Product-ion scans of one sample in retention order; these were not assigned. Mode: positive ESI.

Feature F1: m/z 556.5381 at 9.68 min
msms = [(158.9594, 41), (226.9507, 45), (256.2603, 72), (270.2783, 166), (271.2803, 41), (283.2631, 440), (284.2722, 64), (284.2909, 74), (297.2770, 106), (298.3143, 49), (311.2954, 999), (312.2974, 300), (313.2928, 52), (554.3541, 73), (554.5480, 244), (554.6011, 45), (556.5356, 169)]

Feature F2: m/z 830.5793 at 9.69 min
msms = [(173.0106, 384), (175.1256, 440), (182.1486, 392), (184.0714, 999), (185.0836, 368), (207.1174, 336), (214.1635, 655), (226.9502, 799), (365.1914, 368), (366.8923, 320), (403.2622, 408), (403.3028, 471), (415.3660, 312), (419.3562, 312), (420.8849, 320), (442.3038, 424), (509.2289, 312), (519.3550, 352), (629.4330, 328), (697.5355, 320), (759.5616, 344), (759.7557, 312), (760.5344, 344), (769.4727, 496), (771.4850, 519), (777.5557, 344), (808.6415, 320), (828.6014, 464)]

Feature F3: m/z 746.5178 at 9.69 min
msms = [(55.9788, 172), (125.0016, 148), (167.9751, 158), (184.0729, 999), (185.0808, 162), (201.0258, 158), (216.9200, 158), (226.9461, 260), (227.9565, 158), (282.7382, 253), (338.3047, 148), (367.3214, 306), (379.2932, 158), (398.8886, 183), (421.1461, 186), (463.3161, 190), (506.1054, 155), (564.5364, 155), (602.5312, 197), (603.5569, 158), (673.3727, 190), (676.4207, 211), (690.4811, 151), (693.4462, 151), (742.5107, 158), (744.4911, 155), (744.6298, 243), (746.5137, 528)]

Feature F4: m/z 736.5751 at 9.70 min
msms = [(97.0697, 572), (97.0971, 475), (121.1075, 562), (137.0558, 543), (156.0581, 534), (162.1263, 446), (164.0134, 572), (177.1608, 504), (226.9506, 747), (251.7642, 650), (255.2127, 727), (255.9727, 456), (260.2385, 466), (273.2154, 873), (308.3076, 485), (341.3111, 446), (345.2431, 485), (347.8757, 437), (363.2906, 999), (363.3351, 446), (364.3030, 446), (396.2355, 495), (489.3022, 466), (537.5196, 495), (582.4980, 689), (669.4280, 747), (733.4846, 553), (734.4915, 747)]

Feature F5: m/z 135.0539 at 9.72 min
msms = [(68.0628, 389), (94.0716, 270), (106.0662, 389), (107.0696, 309), (107.9254, 127), (117.0555, 285), (119.0588, 420), (120.0788, 262), (121.0856, 999), (121.0995, 365), (122.0811, 341), (126.0869, 79), (135.0537, 333)]

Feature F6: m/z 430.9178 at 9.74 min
msms = [(109.1023, 95), (158.9637, 999), (173.1363, 133), (191.1093, 129), (195.1309, 114), (226.9558, 144), (243.0799, 91), (291.2223, 160), (305.2110, 152), (310.2772, 129), (311.2870, 160), (317.1821, 122), (331.9187, 114), (363.2179, 103), (375.2141, 133), (428.3157, 57), (429.1734, 99), (429.2918, 148), (429.3907, 122)]

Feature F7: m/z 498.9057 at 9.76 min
msms = [(50.8945, 83), (97.0951, 105), (150.0982, 131), (158.9626, 826), (160.9685, 124), (163.0037, 135), (181.0550, 180), (184.9023, 113), (226.9513, 999), (227.1410, 49), (228.1072, 75), (230.9246, 116), (265.0606, 146), (276.1219, 169), (283.2600, 139), (298.9159, 113), (315.1376, 150), (322.8996, 75), (361.2679, 143), (373.0785, 83), (390.8692, 101), (417.9886, 101), (432.1560, 124), (496.3136, 173), (496.8321, 143), (497.3155, 131)]

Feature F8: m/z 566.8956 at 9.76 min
msms = [(99.0886, 134), (119.0804, 103), (122.9244, 89), (124.9926, 98), (145.0677, 116), (146.1117, 143), (153.0685, 114), (157.1008, 114), (158.9636, 266), (187.1508, 101), (226.9508, 999), (250.7899, 96), (252.8130, 116), (254.1540, 96), (257.2024, 105), (283.1596, 92), (283.2690, 230), (284.2942, 719), (285.2903, 154), (300.2861, 105), (302.3127, 121), (311.2943, 224), (312.3282, 480), (312.3649, 94), (330.3439, 105), (362.9181, 170), (515.4595, 110), (552.3489, 134)]

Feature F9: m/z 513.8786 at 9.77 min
msms = [(107.9666, 439), (117.0576, 483), (132.9906, 538), (158.9661, 417), (175.1308, 472), (175.9636, 483), (193.1105, 461), (202.8912, 659), (226.9499, 999), (235.1022, 472), (243.9416, 428), (256.2655, 461), (283.2633, 439), (284.2920, 516), (293.1633, 549), (333.8380, 417), (377.3588, 461), (390.8849, 483), (434.1016, 428), (447.3206, 538), (453.4284, 439), (467.2287, 516), (473.4314, 439), (479.8101, 428), (503.3170, 516), (510.8323, 461), (511.3405, 461), (512.3235, 450)]

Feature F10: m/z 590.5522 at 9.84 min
msms = [(61.9767, 98), (203.1296, 125), (252.8667, 98), (256.2642, 108), (283.2654, 250), (284.2943, 709), (285.3062, 165), (305.2980, 98), (312.3247, 383), (313.3302, 96), (336.3216, 128), (338.3453, 98), (367.1482, 106), (375.3222, 98), (388.8474, 96), (406.2639, 98), (433.2780, 110), (472.4244, 93), (474.3285, 108), (524.6316, 103), (527.4736, 108), (529.3816, 96), (532.2350, 125), (557.8231, 93), (586.5622, 98), (587.5575, 123), (588.0998, 106), (590.5451, 999)]

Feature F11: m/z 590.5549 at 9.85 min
msms = [(104.1041, 141), (110.1037, 192), (150.1004, 170), (160.9659, 174), (177.0840, 145), (193.1906, 177), (197.1306, 185), (227.0480, 177), (257.2630, 152), (265.2471, 159), (273.1554, 181), (283.2570, 369), (284.2928, 999), (285.2980, 174), (286.3077, 148), (309.2127, 174), (312.3247, 684), (313.3285, 170), (338.3405, 224), (386.1686, 195), (445.3751, 311), (531.4543, 185), (573.2461, 188), (587.4628, 166), (587.6044, 195), (588.5088, 181), (588.6019, 156), (590.5496, 992)]

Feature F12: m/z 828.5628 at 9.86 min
msms = [(121.1009, 394), (147.1111, 292), (173.0733, 343), (184.0746, 591), (185.0781, 620), (215.1162, 292), (226.9477, 518), (257.2662, 372), (279.1842, 292), (329.1520, 489), (331.2338, 328), (369.2084, 314), (393.2952, 328), (403.2821, 328), (404.2932, 306), (420.8841, 314), (477.2474, 306), (524.2754, 321), (528.4279, 437), (643.5833, 357), (645.4927, 547), (759.5033, 357), (769.4714, 999), (771.4993, 335), (813.4956, 408), (818.6206, 299), (826.5952, 474), (826.6756, 343)]

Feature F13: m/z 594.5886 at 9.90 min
msms = [(105.0743, 112), (108.9131, 132), (155.0780, 119), (174.0873, 101), (181.0789, 122), (197.0858, 119), (201.9092, 114), (232.1349, 132), (256.2628, 127), (283.2621, 999), (284.2680, 165), (286.2424, 112), (297.3016, 134), (313.3215, 205), (320.8558, 134), (338.3043, 104), (338.3397, 773), (339.3418, 535), (340.3464, 190), (342.2042, 112), (356.3477, 112), (365.3549, 109), (407.1614, 114), (591.3786, 122), (591.5529, 155), (591.5682, 160), (592.5530, 152), (594.5800, 862)]

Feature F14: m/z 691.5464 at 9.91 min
msms = [(121.0986, 103), (135.1206, 101), (156.0408, 264), (158.9674, 107), (162.0249, 112), (216.9197, 188), (226.9490, 269), (228.9549, 139), (247.2525, 101), (264.2681, 110), (285.2853, 103), (294.2845, 107), (308.9012, 119), (318.1989, 99), (338.3390, 103), (376.2852, 105), (498.6999, 107), (500.4915, 99), (515.9153, 101), (518.4951, 340), (536.5023, 999), (537.5065, 464), (538.5081, 280), (540.4724, 121), (574.5129, 105), (634.4271, 99), (689.5090, 148), (689.5676, 139)]

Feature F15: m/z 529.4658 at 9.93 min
msms = [(140.9597, 237), (149.0882, 160), (158.9631, 205), (171.0951, 205), (227.9594, 169), (247.1301, 193), (256.9147, 148), (259.0487, 156), (271.1138, 124), (283.2557, 213), (317.1489, 177), (337.2764, 193), (359.2020, 136), (392.1511, 213), (435.9755, 156), (449.1259, 180), (459.3375, 132), (463.3661, 124), (470.2978, 136), (482.3942, 152), (495.8160, 201), (509.2992, 140), (512.5361, 120), (515.2369, 165), (526.4166, 132), (527.4299, 180), (527.5306, 136), (529.4580, 999)]

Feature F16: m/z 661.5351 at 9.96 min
msms = [(133.0957, 210), (144.9284, 196), (158.9631, 233), (253.1729, 224), (264.2712, 406), (264.9270, 229), (280.2678, 215), (284.2916, 210), (298.2826, 233), (318.8655, 205), (324.8960, 205), (362.9292, 196), (410.3120, 205), (485.4365, 205), (502.4972, 476), (503.4983, 215), (505.3299, 219), (506.4882, 210), (520.5073, 999), (521.5173, 476), (522.5056, 462), (545.5295, 201), (591.5515, 322), (594.4908, 205), (615.4920, 201), (658.5510, 196), (659.4598, 205), (659.6069, 196)]

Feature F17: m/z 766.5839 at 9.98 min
msms = [(109.1000, 232), (120.9651, 170), (133.0983, 164), (158.0669, 153), (184.0746, 211), (187.1428, 174), (226.9517, 508), (265.2158, 170), (266.2793, 191), (270.9800, 157), (276.9816, 167), (294.9350, 256), (294.9844, 150), (326.9902, 157), (358.3050, 256), (362.9241, 494), (363.9259, 177), (378.2765, 174), (379.2787, 167), (389.3011, 999), (390.3094, 402), (430.9094, 730), (498.9178, 157), (559.3917, 191), (633.3705, 164), (723.5209, 177), (763.5510, 211), (764.5627, 211)]

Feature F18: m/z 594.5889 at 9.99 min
msms = [(123.9120, 25), (128.1476, 25), (169.9553, 26), (226.9578, 32), (280.1585, 30), (283.2626, 385), (283.3041, 74), (284.2647, 117), (312.3233, 24), (338.3398, 608), (338.3976, 37), (339.3414, 91), (356.3596, 59), (365.3439, 35), (526.0115, 28), (591.4206, 33), (591.5500, 26), (594.5817, 999)]

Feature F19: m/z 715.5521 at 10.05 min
msms = [(46.9664, 174), (158.9621, 164), (226.9554, 278), (242.9370, 158), (251.0856, 142), (266.1427, 158), (267.1398, 139), (308.9079, 149), (322.2203, 139), (327.2848, 142), (333.3069, 142), (404.2484, 152), (406.9523, 171), (420.2885, 164), (558.4901, 139), (560.5123, 247), (564.4769, 458), (574.5186, 190), (575.5045, 171), (626.4709, 142), (647.5538, 999), (648.5609, 664), (656.4801, 180), (662.4595, 155), (712.5082, 243), (712.6805, 149), (713.5759, 316), (715.5603, 221)]

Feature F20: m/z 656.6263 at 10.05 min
msms = [(119.0911, 676), (133.0981, 588), (163.0694, 617), (171.1239, 793), (176.0292, 720), (183.1750, 573), (201.1692, 588), (226.9505, 749), (256.2572, 573), (257.1955, 602), (264.2609, 558), (339.6918, 647), (340.3776, 749), (356.3431, 705), (358.2341, 588), (370.2364, 573), (430.2594, 691), (438.9169, 705), (477.3076, 588), (501.4837, 911), (514.5106, 573), (518.4860, 999), (519.4868, 984), (520.5648, 661), (522.5179, 573), (574.4218, 896), (622.3856, 602), (654.5286, 764)]

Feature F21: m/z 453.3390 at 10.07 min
msms = [(85.0543, 173), (121.1007, 128), (144.9884, 173), (155.0827, 134), (160.0157, 73), (174.1238, 134), (181.0038, 131), (183.1077, 85), (187.0356, 999), (187.9052, 70), (188.0388, 115), (188.9755, 115), (194.0787, 149), (202.2030, 112), (224.8770, 100), (236.0664, 143), (252.8824, 121), (270.8618, 140), (298.0768, 140), (317.2023, 106), (321.1964, 121), (363.8272, 109), (376.2769, 64), (385.3022, 140), (386.3086, 188), (411.6844, 70), (433.2929, 109), (450.2186, 112)]

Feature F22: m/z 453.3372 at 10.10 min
msms = [(50.9868, 379), (117.1308, 335), (121.9626, 335), (123.1185, 306), (128.1161, 248), (163.1586, 335), (187.0356, 999), (187.7993, 226), (188.0432, 190), (301.1345, 270), (319.1933, 204), (351.1813, 182), (367.1894, 328), (371.1524, 182), (385.2624, 284), (385.3053, 277), (392.2112, 226)]

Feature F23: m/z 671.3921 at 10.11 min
msms = [(158.9613, 143), (159.9883, 155), (169.0775, 102), (203.1434, 124), (262.2436, 114), (294.2848, 133), (309.1253, 102), (312.3263, 112), (314.1814, 124), (328.9351, 105), (361.2074, 105), (397.1465, 107), (407.2581, 100), (456.3257, 100), (460.1490, 107), (500.4785, 266), (506.1947, 124), (509.4728, 105), (518.5257, 112), (532.4819, 150), (614.5618, 112), (647.8692, 105), (655.5005, 109), (668.6537, 347), (668.7148, 124), (669.5321, 107), (669.6519, 114), (671.3860, 999)]

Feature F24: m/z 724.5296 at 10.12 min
msms = [(133.0984, 387), (145.9963, 378), (164.0086, 819), (187.1566, 612), (226.9462, 432), (258.1251, 423), (264.2581, 414), (321.1614, 414), (333.2386, 396), (354.1695, 396), (466.3391, 504), (521.3284, 423), (562.5296, 387), (565.4818, 441), (575.3911, 396), (583.5128, 540), (657.4218, 423), (658.4727, 450), (659.4836, 441), (670.4573, 423), (681.4796, 900), (683.4849, 441), (685.4258, 657), (721.4632, 531), (721.5179, 477), (721.6021, 540), (722.6299, 576), (724.5271, 999)]

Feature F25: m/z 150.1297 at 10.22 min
msms = [(69.8996, 67), (106.0838, 223), (117.0102, 290), (117.0559, 344), (120.0818, 270), (121.0893, 317), (132.0780, 283), (133.0769, 425), (134.0930, 594), (134.8849, 88), (135.1008, 999), (137.0137, 257)]

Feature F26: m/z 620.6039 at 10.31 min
msms = [(100.9303, 177), (141.1229, 207), (158.9609, 202), (203.8242, 202), (208.1316, 246), (216.9214, 413), (225.0353, 187), (226.9496, 394), (307.2151, 217), (311.0373, 197), (311.2936, 600), (312.2979, 177), (312.3260, 187), (336.3230, 571), (340.3626, 364), (352.2478, 226), (354.3376, 256), (463.3156, 226), (464.4422, 202), (471.7749, 217), (523.4509, 187), (524.8261, 202), (566.5317, 207), (584.8710, 226), (601.9349, 221), (602.8918, 197), (617.5576, 177), (620.5999, 999)]

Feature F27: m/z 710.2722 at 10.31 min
msms = [(95.0830, 229), (97.1009, 273), (127.1094, 202), (209.1918, 224), (226.9509, 240), (228.9519, 344), (273.2176, 213), (321.1932, 262), (337.3099, 202), (355.1842, 273), (411.1201, 235), (493.4548, 257), (552.5026, 268), (554.5089, 295), (566.8869, 240), (580.8327, 224), (647.5594, 999), (656.4696, 328), (657.4803, 289), (667.2336, 715), (668.2365, 251), (668.3387, 240), (669.2446, 988), (671.2574, 207), (686.2742, 289), (707.4710, 377), (707.5128, 306), (707.6445, 246)]

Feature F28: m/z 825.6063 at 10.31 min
msms = [(132.9859, 321), (146.9832, 321), (158.9597, 613), (167.9800, 357), (184.0721, 860), (196.1124, 306), (221.0757, 328), (226.9450, 671), (288.0973, 306), (315.1863, 357), (352.9026, 284), (370.2636, 328), (402.9382, 306), (418.2973, 292), (421.2109, 379), (430.9144, 430), (451.1438, 343), (645.4800, 525), (646.4896, 467), (688.5426, 328), (696.8869, 306), (729.8744, 299), (756.7808, 314), (769.4764, 999), (783.5449, 292), (822.5527, 576), (823.5507, 693), (825.5992, 678)]

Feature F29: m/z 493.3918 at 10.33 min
msms = [(113.0192, 174), (128.1316, 108), (157.0057, 135), (158.9655, 138), (199.1487, 114), (216.9194, 84), (226.7778, 120), (226.9426, 117), (229.0870, 105), (237.1126, 159), (254.0124, 114), (254.2534, 93), (261.1370, 170), (269.1401, 114), (278.7417, 123), (294.1442, 117), (312.8776, 93), (323.1991, 96), (357.1393, 87), (378.2355, 84), (380.2884, 108), (381.2605, 536), (382.2699, 257), (383.2574, 111), (479.8918, 126), (491.2878, 108), (491.8074, 90), (493.3852, 999)]

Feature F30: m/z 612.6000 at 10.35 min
msms = [(98.1009, 268), (136.0004, 274), (195.1274, 327), (226.9606, 320), (258.8088, 327), (262.2513, 712), (263.2401, 255), (283.2657, 614), (284.2924, 934), (285.2996, 366), (286.3070, 314), (287.1666, 294), (289.1782, 268), (311.3000, 261), (312.3248, 999), (328.3149, 732), (403.8365, 255), (419.1311, 268), (498.5837, 255), (537.4214, 255), (555.4651, 562), (557.3559, 268), (562.3255, 287), (583.3800, 307), (595.6071, 477), (609.2761, 268), (609.3448, 340), (609.9194, 287)]

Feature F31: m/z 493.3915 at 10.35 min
msms = [(111.0802, 141), (122.1337, 95), (139.0699, 90), (157.0082, 90), (181.1509, 111), (226.9426, 119), (231.9255, 133), (249.1133, 119), (251.0950, 111), (269.1323, 307), (270.1377, 182), (273.9179, 98), (297.0714, 87), (307.2356, 98), (321.1678, 92), (334.2225, 111), (357.1415, 92), (372.3902, 122), (374.4157, 92), (381.1927, 98), (381.2581, 999), (382.2668, 339), (475.4058, 111), (482.2868, 100), (488.2192, 106), (491.2534, 117), (491.3356, 122), (493.3865, 643)]

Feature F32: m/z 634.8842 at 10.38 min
msms = [(123.1161, 41), (137.1417, 46), (158.9612, 143), (161.0583, 41), (189.1752, 44), (192.1522, 41), (193.9568, 41), (208.0654, 42), (211.1350, 43), (218.9219, 59), (226.9500, 999), (227.9548, 82), (262.0958, 42), (262.2536, 41), (281.1212, 41), (325.2155, 47), (356.2868, 42), (362.9257, 82), (382.1331, 43), (434.8779, 56), (515.6753, 42), (519.5805, 44), (558.4888, 92), (627.8258, 42)]

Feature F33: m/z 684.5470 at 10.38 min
msms = [(79.0434, 712), (93.0670, 726), (109.1019, 726), (137.1463, 712), (219.1751, 602), (225.0748, 986), (226.9516, 999), (251.1581, 575), (252.1330, 670), (277.1634, 616), (283.2528, 670), (328.7149, 753), (355.2364, 739), (382.3781, 643), (412.1124, 684), (449.8684, 575), (455.4627, 698), (459.4161, 684), (473.3916, 602), (519.3085, 657), (542.4958, 630), (549.5513, 575), (599.4288, 575), (622.4501, 588), (640.4759, 712), (681.4000, 588), (681.5202, 753), (682.6345, 917)]

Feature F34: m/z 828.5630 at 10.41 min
msms = [(90.9761, 380), (155.1043, 454), (158.9610, 380), (176.9993, 479), (177.1581, 454), (184.0726, 917), (226.9524, 495), (229.1929, 413), (239.1757, 487), (243.9393, 413), (343.2391, 396), (349.2011, 396), (362.9294, 438), (388.2664, 413), (390.2284, 413), (412.2786, 388), (550.1446, 396), (584.4097, 528), (605.4014, 776), (645.4771, 462), (646.4968, 388), (757.5445, 751), (763.6582, 388), (770.4868, 685), (825.5356, 462), (825.5966, 677), (826.5970, 528), (828.5584, 999)]

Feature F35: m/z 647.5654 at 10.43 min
msms = [(106.9452, 420), (172.0829, 365), (197.2282, 404), (207.1285, 452), (226.9559, 999), (242.9287, 333), (243.9391, 420), (280.1219, 603), (305.2451, 373), (317.2062, 365), (326.3144, 523), (340.2838, 547), (439.4509, 365), (448.3852, 341), (473.3358, 452), (491.1688, 349), (498.4112, 349), (533.0782, 349), (571.5040, 365), (579.5366, 380), (582.4850, 841), (583.4941, 341), (585.5007, 349), (587.4617, 380), (629.5470, 618), (634.1816, 373), (644.5439, 476), (645.5386, 809)]

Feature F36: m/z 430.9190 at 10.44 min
msms = [(47.9060, 105), (90.9804, 171), (111.8908, 66), (141.0164, 99), (144.1035, 68), (158.9638, 999), (159.9666, 97), (160.9680, 56), (165.0819, 64), (182.8090, 118), (226.7897, 70), (226.9484, 210), (243.1254, 74), (290.2105, 99), (312.2902, 101), (316.1862, 80), (321.1248, 62), (363.2050, 47), (363.2809, 50), (369.2035, 56), (372.3325, 66), (375.2396, 83), (385.1481, 74), (387.2158, 54), (417.9834, 85), (428.3757, 89), (429.2448, 81), (429.2980, 72)]

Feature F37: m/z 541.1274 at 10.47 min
msms = [(135.0044, 999), (138.0257, 425), (158.9623, 755), (168.0544, 489), (233.1747, 595), (243.9426, 414), (256.2617, 946), (257.2630, 404), (259.1350, 446), (264.2573, 414), (283.2704, 500), (284.2710, 595), (284.2929, 404), (291.1871, 776), (301.0438, 574), (311.2968, 765), (312.2965, 478), (312.3463, 468), (339.1600, 404), (351.8178, 436), (370.1747, 478), (417.0282, 457), (419.0330, 521), (459.3842, 489), (480.3621, 542), (486.7827, 457), (506.5153, 457), (539.4437, 659)]

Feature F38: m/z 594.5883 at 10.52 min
msms = [(107.0796, 129), (119.0823, 108), (122.0964, 119), (163.0744, 103), (168.9892, 92), (181.0445, 103), (199.0645, 133), (252.9642, 101), (263.9698, 106), (273.1547, 99), (283.2632, 381), (284.2668, 193), (292.1860, 122), (307.2007, 92), (312.3212, 99), (313.3294, 96), (315.2675, 108), (321.1179, 94), (338.3414, 505), (339.3416, 198), (353.8992, 94), (375.3129, 126), (531.3110, 96), (591.4042, 154), (591.4372, 142), (591.5588, 101), (592.8145, 122), (594.5817, 999)]

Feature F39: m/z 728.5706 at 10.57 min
msms = [(95.0891, 178), (101.0345, 178), (120.9677, 182), (123.1254, 178), (125.1686, 202), (132.0772, 178), (132.9977, 194), (140.9627, 231), (164.0162, 248), (164.1538, 215), (264.2718, 999), (278.9953, 231), (282.2839, 190), (306.2440, 190), (326.2793, 178), (338.2722, 178), (339.2952, 355), (364.2614, 367), (365.3141, 206), (366.3407, 182), (456.9219, 190), (548.5413, 305), (564.5467, 194), (669.5597, 198), (685.4326, 797), (686.4445, 363), (710.6025, 256), (726.5873, 244)]

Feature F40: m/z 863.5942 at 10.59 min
msms = [(163.1484, 250), (184.0723, 244), (217.0985, 201), (226.9461, 201), (263.0921, 201), (309.1392, 341), (345.3094, 225), (365.2367, 286), (409.1547, 201), (438.3553, 244), (564.3045, 201), (589.4402, 219), (619.3763, 244), (637.3716, 201), (689.4984, 225), (728.6985, 262), (759.5743, 299), (798.5654, 311), (816.5594, 366), (835.5803, 244), (836.5637, 323), (859.5781, 238), (860.6021, 231), (860.7421, 219), (861.5709, 828), (861.7411, 201), (861.9796, 231), (863.5854, 999)]

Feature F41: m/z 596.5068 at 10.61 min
msms = [(111.0595, 109), (124.0383, 107), (163.1536, 107), (187.9574, 100), (226.9565, 140), (228.2334, 202), (250.1887, 147), (256.2687, 107), (283.1697, 128), (283.2623, 423), (283.3069, 133), (290.2453, 114), (310.3329, 102), (311.2968, 109), (338.3387, 200), (339.3453, 340), (340.3573, 97), (353.2755, 100), (356.3513, 97), (414.6852, 114), (427.4636, 105), (525.2779, 97), (548.3222, 117), (590.2424, 105), (593.3293, 102), (593.3669, 107), (594.5811, 538), (596.5008, 999)]

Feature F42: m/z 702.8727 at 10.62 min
msms = [(52.9524, 285), (151.1503, 305), (226.9162, 331), (226.9500, 999), (227.9549, 492), (251.2343, 259), (274.2742, 254), (291.1372, 207), (294.2848, 228), (294.9710, 223), (325.2728, 487), (326.2692, 233), (362.9263, 647), (364.2531, 217), (427.2498, 223), (430.9096, 223), (443.3166, 274), (530.5638, 207), (547.4656, 274), (561.5273, 290), (566.4803, 243), (570.8629, 202), (594.4006, 223), (615.4940, 233), (699.4208, 254), (700.4664, 228), (700.5444, 352), (700.6483, 310)]

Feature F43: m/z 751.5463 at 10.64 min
msms = [(162.0378, 221), (164.0059, 433), (169.0414, 181), (184.0714, 203), (191.1508, 190), (216.9200, 195), (245.0715, 177), (255.1651, 186), (258.2339, 265), (277.1740, 199), (286.9106, 274), (307.3013, 239), (352.2334, 181), (362.9221, 225), (364.2838, 212), (383.2080, 181), (411.3546, 181), (499.0827, 181), (598.5615, 230), (599.5520, 181), (689.3163, 177), (693.5055, 177), (695.4529, 195), (707.5006, 177), (708.5454, 190), (748.3846, 195), (748.7166, 212), (751.5399, 999)]

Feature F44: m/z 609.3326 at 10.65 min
msms = [(100.0771, 172), (158.9637, 172), (169.0906, 165), (193.0829, 161), (226.9486, 251), (256.2625, 149), (265.9066, 165), (268.9606, 298), (270.9755, 337), (283.2635, 999), (284.2595, 262), (299.3082, 157), (311.2864, 149), (323.0535, 192), (324.2809, 149), (328.2363, 153), (336.3285, 196), (339.1616, 176), (359.3050, 149), (367.2087, 184), (430.8920, 196), (498.4030, 172), (547.3262, 196), (547.3635, 180), (596.3177, 172), (607.3234, 215), (607.3889, 180), (609.3278, 231)]

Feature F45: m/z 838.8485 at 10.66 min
msms = [(184.0766, 135), (226.9508, 359), (227.9513, 69), (235.2214, 75), (294.9361, 268), (296.9388, 75), (311.1151, 75), (321.1760, 71), (362.9274, 494), (417.2453, 81), (430.9135, 999), (431.9202, 166), (447.9103, 93), (473.9038, 104), (498.9048, 206), (500.9129, 71), (565.5298, 87), (566.8816, 172), (577.3495, 85), (603.8555, 108), (633.4268, 75), (705.5048, 133), (761.5831, 83), (764.7645, 89), (773.6678, 79), (774.6805, 73), (781.5248, 79), (823.5800, 87)]

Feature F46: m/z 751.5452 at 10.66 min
msms = [(71.0602, 617), (120.9687, 494), (216.9202, 494), (226.9480, 842), (270.9779, 539), (281.1353, 651), (307.0763, 516), (355.3799, 494), (381.1591, 539), (386.2355, 932), (430.0875, 494), (432.1565, 505), (434.8856, 550), (497.3116, 505), (566.8975, 505), (587.3617, 629), (600.6340, 539), (619.5222, 752), (638.8597, 483), (683.4545, 483), (691.3757, 539), (707.5037, 999), (708.5352, 516), (710.5132, 685), (735.6800, 573), (748.6581, 505), (748.9891, 573), (749.5782, 640)]

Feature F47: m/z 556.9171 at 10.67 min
msms = [(157.1531, 403), (158.9587, 504), (193.0858, 412), (216.9200, 999), (226.9518, 678), (256.2530, 440), (276.1585, 412), (284.2688, 321), (294.9406, 513), (295.1387, 367), (311.2934, 376), (352.8929, 596), (376.8919, 403), (380.8640, 394), (409.9402, 339), (421.3669, 431), (434.9064, 624), (488.4319, 357), (502.8759, 339), (533.9661, 348), (537.8291, 321), (543.4851, 523), (553.5749, 330), (554.3704, 458), (554.4597, 367), (554.8652, 495), (555.3589, 431), (555.3734, 513)]

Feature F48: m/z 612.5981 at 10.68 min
msms = [(121.1009, 205), (136.1166, 214), (158.9637, 214), (202.9904, 251), (212.2031, 242), (226.9560, 205), (233.1544, 237), (235.1296, 246), (251.1270, 251), (270.9751, 242), (278.1416, 219), (283.2633, 949), (284.2719, 401), (284.2951, 351), (285.2691, 233), (311.2914, 297), (312.3684, 251), (321.2148, 251), (326.2920, 219), (326.3120, 214), (343.0733, 210), (360.3007, 246), (366.9112, 219), (447.3795, 237), (595.6035, 214), (609.3283, 319), (610.5875, 862), (612.5958, 999)]

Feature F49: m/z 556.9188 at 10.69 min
msms = [(135.0421, 214), (137.0441, 189), (158.9615, 244), (200.0652, 204), (216.9191, 452), (224.1324, 199), (226.9487, 999), (256.2654, 194), (350.9986, 179), (352.8862, 209), (387.2089, 199), (393.7726, 214), (398.9003, 179), (401.3909, 268), (408.2178, 179), (420.8847, 189), (430.9206, 298), (434.8924, 219), (444.2089, 298), (459.3429, 224), (461.2717, 214), (491.3984, 214), (504.0980, 219), (553.8924, 343), (554.2950, 219), (554.3817, 194), (555.2741, 184), (556.9105, 651)]

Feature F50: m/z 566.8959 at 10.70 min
msms = [(142.1196, 42), (158.9639, 406), (159.9682, 70), (226.9507, 999), (271.1702, 56), (283.2645, 112), (284.2551, 60), (284.2931, 300), (302.3047, 62), (311.2938, 493), (312.3232, 184), (313.3350, 41), (362.9228, 59), (564.3615, 47)]

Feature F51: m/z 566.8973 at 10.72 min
msms = [(90.9743, 77), (117.0555, 52), (130.1549, 40), (158.9632, 363), (159.1242, 49), (226.9519, 999), (227.9589, 54), (271.1678, 45), (283.2641, 196), (284.2941, 254), (285.2970, 42), (294.9442, 43), (311.2941, 216), (312.3249, 56), (313.3308, 52)]

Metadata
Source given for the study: Bryozoan and Tunicates
Mass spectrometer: maXis
Study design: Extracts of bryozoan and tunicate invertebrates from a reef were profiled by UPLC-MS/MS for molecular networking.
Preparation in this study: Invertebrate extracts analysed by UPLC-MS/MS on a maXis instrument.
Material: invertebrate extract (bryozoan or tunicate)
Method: UPLC-MS/MS, maXis
Title: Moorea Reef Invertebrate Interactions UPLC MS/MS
